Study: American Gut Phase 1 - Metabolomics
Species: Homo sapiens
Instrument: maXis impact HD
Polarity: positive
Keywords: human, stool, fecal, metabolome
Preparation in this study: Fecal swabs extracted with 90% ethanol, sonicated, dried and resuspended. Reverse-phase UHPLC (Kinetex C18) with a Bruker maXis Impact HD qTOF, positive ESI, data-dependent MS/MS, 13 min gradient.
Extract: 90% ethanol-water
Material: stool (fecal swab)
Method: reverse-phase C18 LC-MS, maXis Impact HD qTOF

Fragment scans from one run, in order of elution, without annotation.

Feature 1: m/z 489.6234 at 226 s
133.085 100
89.058 83
177.110 45
102.068 44
80.054 32
232.133 24
221.132 20
124.077 19
155.096 17
305.157 12
175.078 11
210.107 11
305.194 11
168.109 10
462.024 10
477.511 10
166.073 9
167.030 9
351.192 9
188.101 9
405.201 9
354.214 9
357.187 9
131.003 8
235.791 8
254.141 8
270.110 8
250.802 8

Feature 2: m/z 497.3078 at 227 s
133.084 100
177.111 71
89.057 52
146.095 36
221.138 31
164.108 24
155.097 23
166.090 23
144.077 22
134.088 21
124.077 19
142.094 19
301.839 19
102.067 16
265.172 16
353.229 15
90.061 14
161.041 12
175.095 12
131.069 12
479.712 12
351.094 11
219.125 11
243.155 11
480.262 11
241.143 10
190.120 10
135.085 9

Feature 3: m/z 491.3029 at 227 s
133.084 100
221.139 45
89.057 42
102.069 28
146.093 26
177.109 22
124.079 19
80.054 17
188.107 13
144.075 13
233.068 12
316.856 12
156.102 11
111.075 10
164.104 9
168.098 8
276.159 8
121.081 8
155.097 8
265.168 7
266.066 7
266.170 7
437.223 7
455.236 7
175.070 7
185.123 7
154.940 7
287.147 7

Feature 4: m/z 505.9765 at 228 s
177.111 100
133.085 93
89.058 85
155.098 41
221.138 41
102.066 38
199.125 33
146.093 30
124.079 20
144.077 13
80.053 12
111.072 11
113.057 10
134.089 9
178.114 8
131.067 7
188.099 7
503.307 7
347.175 6
426.036 6
87.045 6
298.170 5
168.108 5
243.148 5
151.979 5
235.737 5
287.173 4
381.169 4

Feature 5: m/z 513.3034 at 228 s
133.084 100
177.112 55
89.058 45
144.077 31
166.089 27
124.081 26
146.093 23
102.067 21
210.120 16
221.134 12
416.741 12
188.101 11
253.137 11
243.150 10
302.876 10
505.941 10
207.790 10
142.090 9
178.119 9
506.609 9
176.989 9
176.098 8
437.265 8
155.102 8
241.137 8
466.033 8
298.165 8
412.096 8

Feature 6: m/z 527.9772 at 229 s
133.084 100
89.058 92
177.113 88
199.125 65
144.079 30
525.958 27
166.090 25
221.135 20
188.101 20
210.118 17
401.179 15
276.154 14
280.145 14
486.863 14
397.242 13
525.299 12
202.172 12
507.242 11
122.061 11
243.143 11
265.164 11
189.045 11
193.097 11
331.166 10
339.156 10
123.982 10
253.135 10
147.033 9

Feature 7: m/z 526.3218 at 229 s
133.083 100
89.058 67
177.110 57
199.126 33
146.094 25
144.075 19
87.044 17
190.106 16
166.091 16
155.099 14
124.065 13
168.103 12
204.776 12
122.066 11
168.044 11
188.111 11
261.130 11
344.025 11
100.024 11
323.164 11
233.045 11
236.127 11
280.114 11
490.980 11
294.250 10
195.118 10
278.132 9
324.878 9

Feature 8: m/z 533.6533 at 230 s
89.058 100
133.085 75
177.110 42
124.079 40
199.124 31
265.161 21
210.116 19
188.103 19
103.035 17
221.129 17
102.069 17
87.045 16
180.104 14
90.062 12
163.086 12
279.817 11
155.102 11
221.803 11
509.487 11
507.240 10
438.010 10
174.071 10
236.176 9
210.095 9
405.167 9
159.109 9
372.118 9
382.981 9

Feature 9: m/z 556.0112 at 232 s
133.084 100
221.140 50
89.058 48
188.103 35
199.129 28
124.077 24
155.100 19
177.112 19
254.141 17
144.072 16
210.116 15
549.981 15
146.095 13
375.211 13
175.093 12
553.313 12
197.194 11
301.248 10
256.160 9
529.310 9
523.257 9
167.096 8
265.161 8
389.895 8
552.927 8
213.786 8
488.557 8
232.033 8

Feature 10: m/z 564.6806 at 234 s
133.084 100
177.110 84
155.098 64
89.060 56
102.067 54
146.092 40
124.079 39
199.124 33
131.068 15
188.106 15
243.150 14
287.182 13
190.124 11
265.150 10
415.260 10
254.152 9
80.052 9
175.106 8
539.028 8
562.303 8
115.958 8
146.070 8
253.164 8
152.047 7
153.081 7
168.100 7
559.967 7
279.839 7

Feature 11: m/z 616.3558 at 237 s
246.920 100
540.007 78
247.927 73
245.938 66
177.114 60
413.985 57
232.128 55
477.983 55
290.932 54
331.953 54
274.929 53
287.948 52
199.125 47
232.924 46
455.981 46
269.939 40
475.996 39
351.964 37
212.913 33
221.138 32
558.015 32
167.934 29
250.911 29
352.935 29
229.914 27
288.933 27
309.949 27
309.001 26

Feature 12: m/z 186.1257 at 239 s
163.112 100
145.103 41
127.094 34
186.128 21
181.122 19
107.053 16
146.101 12
164.109 11
170.079 9
128.972 8
167.145 7
75.027 7
113.960 7
128.944 6
158.005 6
99.061 6
84.957 5
122.915 5
142.073 5
117.980 5

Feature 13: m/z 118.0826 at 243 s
118.086 100
90.944 5
106.068 3

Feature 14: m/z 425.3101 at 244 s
117.090 100
425.313 59
175.130 36
233.177 20
172.990 12
407.339 10
128.069 10
377.039 8
251.185 8
258.953 8
317.219 8
145.098 8
174.875 8
206.915 7
277.175 7
338.123 7
173.120 7
163.112 7
312.960 7
337.202 7
365.162 7
395.153 7
258.006 6
271.123 6
305.129 6
176.132 6
291.218 6
355.208 6

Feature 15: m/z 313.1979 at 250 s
313.195 100
239.038 9
128.040 9
271.143 9
248.896 8
282.010 7
81.033 7
163.107 7
213.107 6
255.160 6
261.226 6

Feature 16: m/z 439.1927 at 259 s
439.198 100
119.084 25
379.171 24
107.090 14
437.175 9
398.014 9
143.111 9
276.225 9
227.204 8
221.159 8
381.180 8
83.084 8
84.007 7
401.057 7
383.227 7
408.030 7
193.122 7
343.237 6
377.319 6
105.067 6
212.071 6
259.133 6
187.144 6
245.992 6
280.965 6
283.173 6
115.075 5
258.941 5

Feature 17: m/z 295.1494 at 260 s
295.149 100
95.085 10
277.213 6
237.143 6
168.862 5
215.015 5
151.116 5
193.933 5
197.114 5
254.873 4
177.130 4
193.990 4
271.056 4
150.052 4
187.130 4
216.989 4
272.020 4
117.995 3
255.062 3
236.135 3
279.239 3
212.829 3
221.131 3
228.118 3
239.202 3

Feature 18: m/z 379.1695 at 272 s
379.173 100
242.143 11
270.091 10
321.170 9
319.140 8
111.037 8
85.062 7
115.072 7
311.171 7
354.063 7
161.060 7
292.804 7
336.988 7
337.260 6
266.935 6
341.361 6
125.987 6
195.137 6
217.192 6
313.213 6
169.118 6
243.937 6
267.090 6
277.103 6
346.270 6
377.283 6
113.978 5
173.050 5

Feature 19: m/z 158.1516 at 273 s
158.151 100
125.007 9
148.045 9
109.099 9
116.976 7
79.019 7
113.965 7
131.975 7
83.079 6
137.035 5
151.974 5

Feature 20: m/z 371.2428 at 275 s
371.243 100
276.903 13
169.104 13
268.941 13
369.311 12
351.169 11
287.023 11
253.044 10
260.078 10
292.923 10
339.001 9
352.810 9
275.187 9
154.999 9
332.932 8
243.942 8
202.991 8
237.132 7
252.032 7
269.932 7
338.896 7
369.180 7
230.912 7
210.006 6
369.018 6
95.048 6
326.173 6
337.176 5

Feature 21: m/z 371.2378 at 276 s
371.239 100
237.152 15
348.724 14
369.244 14
183.004 10
271.169 10
185.949 10
349.013 10
107.084 9
201.093 9
125.093 9
153.075 8
219.066 8
245.939 8
300.902 8
202.868 7
236.982 7
273.031 7
229.915 7
195.907 6
331.858 6
369.186 6
247.935 6
309.257 6
297.165 6
337.825 6
349.974 6
243.943 6

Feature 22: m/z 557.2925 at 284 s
557.292 100
175.136 23
542.396 15
541.398 14
293.012 12
254.893 11
484.989 11
432.084 10
409.245 9
89.060 8
508.258 8
369.108 8
411.026 8
345.060 8
329.122 7
273.110 7
137.128 6
315.979 6
117.090 6
552.109 6
292.136 6
347.182 6
415.262 6
555.292 6
181.008 6
208.005 6
298.053 6
537.111 6

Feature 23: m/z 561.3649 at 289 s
561.363 100
559.291 13
259.168 11
295.083 11
225.171 10
443.391 9
509.686 9
247.020 8
244.120 8
391.232 8
331.184 8
193.052 7
467.101 7
538.753 7
261.082 7
367.178 7
514.706 7
201.160 7
451.097 7
81.070 6
518.995 6
243.928 5
323.845 5
187.148 5
280.897 5
283.863 5
345.193 5
541.926 5

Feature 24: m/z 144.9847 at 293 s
121.964 100
131.961 29
133.038 6
124.964 6
104.002 5
115.055 5
86.059 5
91.052 5
141.994 5

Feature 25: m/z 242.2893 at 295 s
209.123 100
123.115 80
114.131 65
177.044 40

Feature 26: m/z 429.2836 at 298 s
429.282 100
409.135 10
391.291 7
393.126 7
180.996 6
304.038 6
373.137 6
195.014 6
299.090 6
427.285 6
329.775 5
371.162 5
387.240 5
185.095 5
224.075 5
426.308 5
415.213 5
169.025 4
223.143 4
290.021 4
327.207 4
124.089 4
277.005 4

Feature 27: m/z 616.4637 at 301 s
540.004 100
245.934 60
247.931 56
616.469 55
477.985 53
267.943 50
331.957 37
351.958 36
291.933 35
287.949 33
393.969 33
289.941 33
285.950 28
415.971 28
274.929 27
243.942 26
246.921 25
290.925 25
292.919 25
351.006 22
167.935 22
229.922 22
227.936 21
228.906 21
269.935 21
493.994 21
599.435 20
309.952 20

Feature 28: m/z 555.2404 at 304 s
555.245 100
173.128 31
553.255 21
495.215 19
493.239 17
146.102 13
435.200 12
119.083 11
416.047 7
375.181 6
83.052 6
176.201 6
381.115 6
147.107 5
492.268 5
143.090 5
174.132 5
536.709 5
533.221 5
373.141 5
287.189 4
361.112 4
131.083 4
434.967 4
233.078 4
391.216 4
157.027 4
231.210 4

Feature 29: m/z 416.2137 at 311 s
119.084 100
120.088 13
135.079 13
355.126 7
391.144 7
129.051 5
121.098 4

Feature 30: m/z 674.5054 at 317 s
674.496 100
357.149 94
124.078 48
117.092 47
175.136 47
433.281 45
345.222 36
155.099 33
514.786 30
189.108 29
320.680 29
349.257 28
329.255 27
630.998 27
657.488 27
262.870 26
497.068 26
501.983 26
358.155 25
359.152 25
484.347 24
637.070 24
665.679 24
671.354 24
502.430 23
131.065 22
178.053 22
380.996 22

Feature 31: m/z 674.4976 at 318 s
674.502 100
117.093 56
357.144 40
597.687 35
358.153 34
364.281 31
353.759 30
359.111 29
355.188 28
383.254 26
473.942 24
660.357 24
529.687 22
394.988 21
501.098 21
596.720 21
158.093 20
379.178 20
633.009 20
658.487 20
672.432 20
359.155 19
276.991 18
633.362 18
650.442 18
657.488 18
233.175 18
317.199 18

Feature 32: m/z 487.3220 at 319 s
487.325 100
215.183 19
461.190 19
421.136 18
247.172 17
426.134 14
462.175 14
444.144 13
175.146 12
365.248 10
434.341 10
445.160 9
241.988 9
274.951 9
291.188 9
310.223 9
179.019 8
241.960 8
311.126 8
314.273 8
329.260 8
419.172 8
357.159 8
151.110 8
212.969 7
113.059 7
219.055 7
413.975 7

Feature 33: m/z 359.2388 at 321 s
357.148 100
359.238 86
235.001 8
222.973 8
357.330 7
164.983 7
343.255 7
235.168 6
284.200 6
341.252 6
95.086 5
208.140 5
304.063 5
324.248 5
289.125 5
329.097 5
283.190 5
323.233 4
163.147 4
217.152 4
241.159 4
254.929 4

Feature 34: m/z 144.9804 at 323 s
121.964 100
131.960 43
144.982 34
123.964 9
132.959 5

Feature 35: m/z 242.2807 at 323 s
242.283 100
123.117 5
84.086 4
190.079 4
99.114 3
200.983 3

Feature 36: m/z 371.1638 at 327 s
371.159 100
328.192 17
245.937 14
363.176 10
134.086 9
213.053 9
355.310 9
111.116 9
368.429 9
163.150 8
121.067 8
97.025 7
324.139 7
369.215 7
81.068 6
312.954 6
337.178 6
151.879 6
319.273 5
354.255 5
209.057 5
247.734 5
346.205 5
240.213 5

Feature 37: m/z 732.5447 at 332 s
732.552 100
175.131 25
419.169 25
115.962 24
232.160 24
609.834 23
661.348 23
709.338 22
273.013 21
409.243 21
199.138 21
258.739 21
117.089 20
133.099 19
503.337 19
560.855 19
716.509 19
291.223 18
371.174 18
729.419 17
217.998 16
445.127 16
729.375 16
133.968 16
235.037 16
295.240 16
439.151 16
101.095 15

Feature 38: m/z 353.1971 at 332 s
353.194 100
313.182 25
351.216 15
294.188 10
185.021 9
175.145 9
331.303 9
296.139 8
351.168 7
233.152 7
311.917 7
241.126 7
279.931 7
293.173 7
296.230 7
129.068 6
337.218 6
195.087 6
351.135 6
216.859 5
299.007 5
229.922 5
332.189 5
231.120 5

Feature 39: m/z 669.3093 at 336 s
669.314 100
667.335 52
609.288 24
607.302 20
549.272 15
221.134 10
227.171 10
285.216 9
369.198 9
345.244 7
581.267 7
273.108 7
309.696 7
429.206 7
115.074 6
347.258 6
617.640 6
121.100 6
287.197 6
288.219 6
290.171 6
489.232 6
610.216 6
665.306 6
504.188 6
247.931 6
329.213 6
339.219 5

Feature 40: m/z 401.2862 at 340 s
401.288 100
267.195 14
193.156 10
375.996 9
171.024 8
115.957 8
335.978 7
356.997 7
363.191 7
397.170 7
115.088 7
133.972 7
361.277 7
353.175 6
358.994 6
177.972 5
288.941 5
294.198 5
125.030 5
393.951 5
211.045 5
381.276 5
335.846 4

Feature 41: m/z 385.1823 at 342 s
385.179 100
342.211 14
383.284 14
139.072 9
216.144 9
149.131 8
206.197 8
295.110 8
351.017 7
193.102 7
383.256 7
365.391 6
383.165 6

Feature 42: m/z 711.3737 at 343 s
385.179 100
371.158 91
709.343 31
386.189 26
336.870 16
647.343 15
373.165 14
372.172 13
87.042 13
165.064 13
628.275 12
650.785 12
144.080 11
625.828 11
345.173 11
260.192 11
299.162 10
691.681 10
709.402 10
212.941 10
243.138 10
349.179 10
697.372 10
382.222 10
197.132 9
277.002 9
592.345 9
401.160 9

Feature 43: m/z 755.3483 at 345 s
755.357 100
753.362 53
695.315 15
635.320 14
696.330 13
695.372 11
243.150 11
633.307 11
419.180 10
713.313 10
133.086 10
161.072 9
753.461 9
255.183 9
681.209 9
157.100 8
215.140 8
385.164 8
732.366 8
753.502 8
707.226 8
749.344 8
722.417 7
241.190 7
209.124 7
714.322 7
306.996 7
687.990 7

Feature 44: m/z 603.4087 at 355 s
133.084 100
529.302 97
201.157 89
601.394 71
400.748 68
213.186 62
304.691 61
527.327 61
132.085 53
342.311 50
482.282 48
187.148 47
288.030 47
567.291 45
175.147 44
434.764 44
530.302 44
283.218 42
301.218 42
561.377 41
301.845 39
467.292 39
154.938 38
298.168 36
375.200 36
427.247 36
287.246 35
433.197 35

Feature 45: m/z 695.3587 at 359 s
695.355 100
636.336 19
95.083 14
577.312 13
455.256 12
220.216 11
121.063 11
135.117 10
692.396 10
465.206 9
89.060 9
575.312 9
188.097 8
594.169 8
637.363 8
693.347 8
221.135 8
435.258 8
593.294 8
174.105 8
217.149 8
87.042 7
168.068 7
291.178 7
306.184 7
571.322 7
259.213 7
397.230 7

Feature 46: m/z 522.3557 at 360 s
184.072 100
522.360 96
104.109 34
133.085 26
147.115 20
465.237 17
405.214 13
229.144 13
174.134 12
332.213 11
288.190 11
89.058 10
342.928 10
335.017 8
343.218 8
520.715 8
221.148 8
399.129 8
464.234 8
181.023 7
185.011 7
207.782 7
478.072 7
258.110 7
319.225 7
478.167 7
139.092 7
175.155 7

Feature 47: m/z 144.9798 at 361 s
121.965 100
131.961 27
144.980 20

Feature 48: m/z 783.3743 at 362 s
783.379 100
781.406 53
723.365 33
601.336 15
780.416 15
721.394 15
385.159 14
721.357 14
779.390 14
281.222 13
661.376 12
624.361 11
367.149 10
482.256 10
185.143 10
397.174 10
713.898 10
747.279 10
243.176 9
601.293 9
759.358 9
332.159 9
582.332 9
87.043 9
541.286 9
664.387 9
759.402 9
780.515 9

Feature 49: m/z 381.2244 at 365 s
381.227 100
321.211 24
359.221 7
199.047 5
121.062 5
379.289 5
219.137 5
185.022 4
341.244 4
117.067 4
341.087 4
138.131 4
152.147 4
320.221 4
341.220 4
342.203 4
89.059 3
161.127 3
118.070 3
263.956 3
319.203 3
363.316 3
341.171 3
239.155 3
246.915 3
320.194 3
347.256 2

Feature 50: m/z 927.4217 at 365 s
927.426 100
925.442 23
867.385 10
923.540 9
925.548 9
305.230 9
865.422 7
747.346 7
425.158 7
838.546 6
686.356 6
229.153 6
925.381 6
627.329 5
918.501 5
385.184 5
688.326 5
133.100 5
171.080 5
368.662 5
230.838 4
235.151 4
315.137 4
748.386 4
201.163 4
209.130 4
275.219 4
365.255 4

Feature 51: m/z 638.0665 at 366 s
133.086 100
89.058 74
638.063 45
85.099 25
177.108 25
635.344 23
630.723 23
495.255 22
212.133 18
232.131 17
636.373 17
333.214 17
87.042 16
210.119 16
284.140 15
134.090 15
295.169 15
583.307 15
407.200 14
551.312 14
221.133 13
635.896 13
295.689 13
336.873 13
471.762 13
149.131 12
226.115 12
311.709 12
